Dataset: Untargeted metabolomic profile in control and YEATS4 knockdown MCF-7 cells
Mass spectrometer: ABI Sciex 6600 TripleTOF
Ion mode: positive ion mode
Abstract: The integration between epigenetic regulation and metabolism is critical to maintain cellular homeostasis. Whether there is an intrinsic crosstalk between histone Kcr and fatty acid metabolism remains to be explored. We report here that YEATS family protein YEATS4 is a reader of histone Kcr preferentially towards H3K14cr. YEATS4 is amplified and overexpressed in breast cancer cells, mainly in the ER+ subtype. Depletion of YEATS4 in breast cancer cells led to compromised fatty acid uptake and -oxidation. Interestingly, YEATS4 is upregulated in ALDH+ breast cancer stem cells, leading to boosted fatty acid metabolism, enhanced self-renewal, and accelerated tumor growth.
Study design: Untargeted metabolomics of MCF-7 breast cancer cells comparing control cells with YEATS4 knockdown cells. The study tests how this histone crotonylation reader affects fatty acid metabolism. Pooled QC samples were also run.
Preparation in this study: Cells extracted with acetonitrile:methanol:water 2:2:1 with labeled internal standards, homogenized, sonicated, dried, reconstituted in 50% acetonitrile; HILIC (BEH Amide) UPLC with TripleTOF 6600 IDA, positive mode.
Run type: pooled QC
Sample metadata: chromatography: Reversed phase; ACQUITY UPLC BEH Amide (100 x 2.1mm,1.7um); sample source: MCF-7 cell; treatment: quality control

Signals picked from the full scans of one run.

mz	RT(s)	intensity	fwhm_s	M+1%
393.301	53	2.1e3	12	-
218.218	54	9.6e3	5	20
339.301	54	2.9e3	9	36
610.206	54	3.1e3	9	-
537.187	54	2.6e3	33	-
74.062	54	2.0e3	12	-
268.274	54	1.6e3	9	-
262.249	55	4.8e3	6	-
79.023	55	2.3e3	9	-
256.185	56	1.6e3	9	-
536.186	56	5.1e3	29	-
133.090	56	2.8e3	16	-
151.102	57	3.7e3	13	-
108.058	58	4.2e3	10	-
610.212	58	2.6e3	5	-
254.258	58	1.7e3	8	-
130.069	59	5.5e3	10	-
358.382	59	3.3e3	8	26
888.690	59	1.5e3	10	-
208.176	60	2.7e3	19	-
627.559	60	2.5e3	16	-
175.092	60	2.2e3	21	19
283.290	60	1.8e3	4	-
300.212	61	8.3e3	5	-
316.333	61	2.2e3	3	-
330.348	61	2.1e3	8	-
283.185	62	1.5e4	7	16
864.679	62	7.0e3	9	-
664.517	62	3.4e3	11	-
884.653	62	1.7e3	11	-
839.664	63	3.7e3	14	42
302.319	63	1.6e3	6	-
217.114	65	3.6e3	20	-
599.528	65	2.4e3	12	-
709.582	65	2.4e3	3	-
758.274	65	2.0e3	8	-
316.337	65	1.9e3	10	-
206.146	65	1.9e3	12	-
371.331	65	1.8e3	20	-
784.211	65	1.6e3	6	-
288.300	66	4.4e3	6	32
120.069	68	2.2e3	12	-
344.241	68	9.8e3	8	20
327.214	68	5.0e3	11	24
816.675	68	2.5e3	18	37
750.539	68	2.4e3	22	-
758.259	68	2.2e3	6	-
757.264	68	2.1e3	6	-
723.590	68	1.7e3	5	-
318.311	70	3.5e3	6	-
70.067	72	9.6e3	6	-
730.331	73	3.8e3	16	-
626.547	73	3.7e3	30	-
246.252	73	3.6e3	5	16
610.207	73	2.8e3	37	-
290.280	74	2.7e3	21	-
133.091	74	2.0e3	3	-
371.240	74	2.6e3	6	-
600.531	74	2.3e3	16	-
663.478	74	2.0e3	8	-
604.563	77	2.9e3	12	-
802.577	78	1.8e3	7	-
283.186	79	1.2e4	10	-
300.212	79	6.8e3	10	-
603.557	79	5.4e3	10	-
163.126	79	3.2e3	4	-
124.091	79	2.3e3	11	-
758.276	80	2.1e3	7	-
163.128	81	3.7e3	10	-
736.521	81	1.5e4	24	-
702.389	81	2.8e3	20	-
805.583	81	2.5e3	5	-
576.529	82	3.8e3	10	-
803.590	82	2.2e3	12	-
610.214	82	1.9e3	5	-
577.542	83	1.3e4	9	36
184.079	83	7.6e3	35	12
598.515	83	3.6e3	5	-
300.106	83	2.9e3	10	-
218.219	83	2.8e3	8	-
550.513	83	2.5e3	6	-
664.522	83	1.8e3	8	-
603.561	83	4.5e3	8	-
549.510	83	4.0e3	13	-
339.304	83	1.9e3	16	-
290.282	83	1.5e3	4	-
831.615	84	3.1e3	7	-
563.525	84	1.8e3	7	-
597.512	84	4.8e3	35	-
476.324	84	3.6e3	6	-
728.323	84	3.2e3	10	-
173.077	84	2.1e3	2	-
611.210	84	2.0e3	16	-
737.523	85	9.4e3	18	-
712.520	85	7.6e3	25	-
756.271	85	6.4e3	22	55
599.526	85	3.3e3	18	-
601.542	85	2.2e3	21	-
107.053	85	2.0e3	5	-
595.495	85	2.0e3	22	-
684.230	85	1.6e3	26	-
648.454	85	1.9e3	6	-
626.551	85	1.8e3	6	-
262.250	85	1.8e3	5	-
537.192	86	2.4e3	7	-
371.330	86	2.0e3	13	-
750.618	86	2.6e3	8	-
290.278	86	1.6e3	6	-
302.317	87	6.7e3	16	-
830.609	87	2.3e3	9	-
147.081	87	2.0e3	8	-
664.514	87	2.5e3	6	-
797.559	87	2.2e3	12	-
538.191	87	1.9e3	4	-
754.259	87	1.8e3	10	-
284.305	87	1.6e3	5	-
344.241	88	8.5e3	9	17
327.212	88	6.1e3	6	19
814.664	88	3.9e3	10	-
710.504	88	3.5e3	19	-
477.329	88	1.6e3	8	-
799.641	88	1.5e3	5	-
303.322	89	2.0e3	16	-
779.568	90	4.2e3	6	-
713.524	91	3.2e3	30	-
107.063	92	3.0e3	6	-
153.070	93	7.1e3	10	-
728.321	93	6.5e3	9	-
757.260	93	3.5e3	7	-
573.509	93	2.1e3	22	-
742.289	93	2.0e3	10	60
795.610	93	2.0e3	17	-
681.548	94	5.3e3	5	-
135.060	94	2.5e3	12	-
537.186	94	2.4e3	12	-
521.473	94	2.0e3	3	-
538.188	94	1.6e3	6	-
730.330	94	1.0e4	17	-
388.269	94	9.1e3	10	22
575.525	94	8.8e3	33	-
371.242	94	3.1e3	4	-
801.578	94	3.0e3	11	-
711.508	94	2.0e3	16	-
521.359	94	1.6e3	8	-
743.572	95	1.0e4	26	-
715.541	95	9.5e3	18	-
575.530	95	6.4e3	7	-
244.272	95	6.2e3	9	18
729.326	95	3.2e3	18	-
803.593	95	2.1e3	12	-
258.171	95	1.6e3	5	-
329.018	95	1.6e3	8	-
779.576	96	2.6e3	6	-
520.352	97	4.0e3	7	-
801.568	97	2.3e3	5	-
736.600	98	1.6e4	15	-
714.534	98	1.4e4	17	-
300.299	98	6.6e3	8	-
749.619	98	9.0e3	4	-
300.304	98	8.2e3	8	-
250.103	98	7.6e3	10	-
282.289	98	7.1e3	9	30
770.540	98	5.8e3	9	-
651.506	98	1.6e3	10	-
74.062	99	8.1e3	4	-
723.592	99	3.5e3	16	-
84.046	99	2.1e3	13	-
158.065	99	1.6e3	10	-
161.097	99	3.9e3	11	-
299.360	99	1.7e3	6	-
711.515	99	1.6e3	3	-
144.070	100	6.7e3	10	-
798.625	100	2.2e3	4	-
538.178	100	1.8e3	5	-
432.299	101	7.9e3	7	34
737.597	101	3.6e3	6	-
731.333	101	3.3e3	5	-
371.328	101	1.8e3	4	-
744.300	101	1.6e3	6	-
601.538	101	1.6e3	11	-
722.590	101	1.4e4	19	26
663.505	101	3.2e3	4	-
838.654	101	2.1e3	6	-
170.079	101	2.0e3	12	-
573.515	101	1.9e3	6	-
206.101	101	1.7e3	5	-
521.477	101	1.7e3	4	-
702.388	102	9.3e3	11	60
537.192	102	2.7e3	5	-
826.625	102	1.8e3	7	-
280.171	102	1.6e3	7	-
202.188	102	2.3e3	14	-
611.211	103	2.1e3	20	-
547.493	104	7.0e3	16	-
548.497	104	4.2e3	8	-
290.280	104	3.7e3	18	-
564.383	104	3.6e3	11	38
686.235	104	2.0e3	5	-
274.283	104	2.8e3	10	-
699.509	104	2.6e3	9	-
